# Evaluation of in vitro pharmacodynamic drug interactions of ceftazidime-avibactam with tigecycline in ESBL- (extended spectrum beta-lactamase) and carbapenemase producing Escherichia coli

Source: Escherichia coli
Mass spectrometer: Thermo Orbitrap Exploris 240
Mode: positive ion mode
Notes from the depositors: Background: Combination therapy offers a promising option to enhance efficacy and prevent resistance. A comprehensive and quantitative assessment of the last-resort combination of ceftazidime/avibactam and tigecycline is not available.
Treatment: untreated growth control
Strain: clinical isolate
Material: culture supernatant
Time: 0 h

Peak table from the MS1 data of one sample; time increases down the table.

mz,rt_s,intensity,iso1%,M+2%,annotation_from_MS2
246.1811,789,2.2e7,12,-,C11H24N3O3+
310.1758,789,9.7e7,16,1,
257.1243,789,1.8e7,11,-,C10H17N4O4+
116.0705,791,2.7e7,-,-,
116.0705,793,2.6e7,-,-,
130.0860,794,1.4e8,-,-,C6H12NO2+
257.1969,794,4.3e7,12,-,
129.1021,795,1.3e7,-,-,
147.1125,797,6.8e8,0,-,
130.0860,797,2.1e8,0,-,C6H12NO2+
131.0894,797,1.3e7,3,-,
148.1158,798,4.5e7,3,1,
84.0806,798,3.9e7,5,-,
129.1021,798,1.4e7,7,-,
130.0860,801,1.2e8,-,-,C6H12NO2+
262.1394,803,1.1e7,10,-,C10H20N3O5+
285.1189,810,2.9e7,11,1,C11H17N4O5+
116.0704,810,2.8e7,-,-,
122.0810,810,2.6e7,-,-,
303.1771,811,3.9e7,11,-,C11H23N6O4+
132.1017,811,1.1e7,-,-,C6H14NO2+
147.1127,812,4.5e7,-,-,
246.1558,820,5.3e7,9,-,C9H20N5O3+
133.0969,820,1.1e7,-,-,
115.0865,822,8.5e6,5,-,C5H11N2O+
257.1970,825,6.3e7,13,1,
116.0704,825,4.5e7,-,-,
132.1017,827,1.1e7,-,-,C6H14NO2+
276.1662,832,6.0e7,11,1,C10H22N5O4+
132.1017,832,1.1e7,-,-,C6H14NO2+
218.1496,835,1.0e8,0,-,C9H20N3O3+
116.0704,836,3.2e7,-,-,
219.1530,836,9.5e6,4,-,
246.1558,837,1.3e7,10,-,C9H20N5O3+
147.1126,838,2.1e7,-,-,
132.1017,842,1.0e7,-,-,C6H14NO2+
232.1402,843,1.6e7,8,-,
248.1602,845,5.0e7,11,1,C10H22N3O4+
186.0160,849,9.2e6,3,1,
304.1611,850,4.4e7,12,1,
